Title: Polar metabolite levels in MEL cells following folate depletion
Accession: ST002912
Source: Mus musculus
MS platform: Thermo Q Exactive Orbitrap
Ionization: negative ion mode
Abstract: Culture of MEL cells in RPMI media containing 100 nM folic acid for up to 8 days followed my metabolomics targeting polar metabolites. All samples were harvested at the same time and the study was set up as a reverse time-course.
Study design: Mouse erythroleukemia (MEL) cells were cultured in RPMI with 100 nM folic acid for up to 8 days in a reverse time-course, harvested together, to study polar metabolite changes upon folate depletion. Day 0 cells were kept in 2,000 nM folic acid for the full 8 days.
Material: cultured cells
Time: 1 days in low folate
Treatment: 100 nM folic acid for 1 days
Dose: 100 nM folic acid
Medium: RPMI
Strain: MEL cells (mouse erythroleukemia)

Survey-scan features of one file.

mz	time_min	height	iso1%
291.990	5.33	5.2e4	-
227.130	5.33	3.5e4	-
188.898	5.33	3.0e4	-
140.048	5.35	1.2e5	-
125.900	5.35	4.2e4	-
144.067	5.35	3.7e4	-
274.021	5.35	2.7e4	-
130.051	5.38	3.0e5	-
289.993	5.38	1.2e5	-
273.998	5.38	6.2e4	-
170.102	5.38	2.6e4	-
89.022	5.40	1.9e5	-
250.948	5.40	7.0e4	-
276.979	5.40	6.5e4	-
215.013	5.40	5.2e4	-
256.920	5.40	4.6e4	-
191.108	5.40	3.9e4	-
199.135	5.40	3.8e4	-
96.009	5.40	2.3e4	-
94.993	5.43	1.1e5	-
130.094	5.43	1.1e5	-
297.048	5.43	2.7e4	-
156.953	5.43	2.6e4	-
293.998	5.45	1.9e5	-
130.082	5.45	1.2e5	-
146.966	5.45	5.7e4	-
242.008	5.45	4.3e4	-
390.050	5.45	3.9e4	-
210.114	5.45	3.0e4	-
99.009	5.47	5.3e5	-
130.083	5.47	1.3e5	-
347.044	5.47	6.3e4	-
220.179	5.47	4.8e4	-
85.005	5.47	4.5e4	-
350.111	5.50	8.4e4	-
390.983	5.50	4.6e4	-
154.051	5.50	3.8e4	-
257.240	5.50	3.3e4	-
168.051	5.52	7.5e4	-
139.109	5.52	4.4e4	-
155.023	5.52	3.8e4	-
257.925	5.52	3.3e4	-
154.960	5.52	3.2e4	-
235.954	5.52	2.6e4	-
96.978	5.55	4.1e5	-
135.971	5.55	3.7e5	-
136.102	5.55	2.9e5	-
114.020	5.55	2.4e5	-
112.041	5.55	9.0e4	-
281.152	5.55	7.4e4	-
188.021	5.55	7.1e4	-
136.108	5.55	6.6e4	-
304.105	5.55	5.5e4	-
118.958	5.55	5.5e4	-
94.956	5.55	3.5e4	-
145.984	5.55	3.2e4	-
229.072	5.55	2.8e4	-
232.925	5.57	2.0e5	-
187.049	5.57	1.7e5	-
250.040	5.57	1.3e5	-
207.140	5.57	5.2e4	-
222.045	5.57	4.5e4	-
180.016	5.57	4.1e4	-
398.059	5.57	3.9e4	-
283.165	5.57	3.7e4	-
193.072	5.59	2.3e5	-
130.083	5.59	1.8e5	-
245.048	5.59	1.1e5	-
158.083	5.59	8.9e4	-
103.040	5.59	8.6e4	-
130.127	5.59	5.7e4	-
349.243	5.59	5.6e4	-
250.145	5.59	4.6e4	-
248.080	5.59	4.4e4	-
251.004	5.59	3.4e4	-
257.090	5.62	1.9e5	-
328.046	5.62	8.2e4	-
130.039	5.62	5.2e4	-
372.972	5.64	1.9e5	-
269.027	5.64	8.6e4	-
146.046	5.64	8.5e4	-
129.015	5.64	7.1e4	-
86.025	5.64	5.6e4	-
137.109	5.64	4.9e4	-
162.961	5.64	4.5e4	-
185.046	5.64	2.6e4	-
156.067	5.67	6.3e4	-
138.988	5.67	5.3e4	-
227.093	5.67	4.2e4	-
126.031	5.67	3.9e4	-
89.010	5.69	3.6e4	-
125.025	5.69	3.2e4	-
306.077	5.71	6.4e4	-
371.976	5.71	5.3e4	-
137.025	5.71	4.3e4	-
228.010	5.71	3.6e4	-
330.132	5.71	3.3e4	-
285.208	5.71	3.1e4	-
219.078	5.71	2.9e4	-
89.013	5.74	3.5e4	-
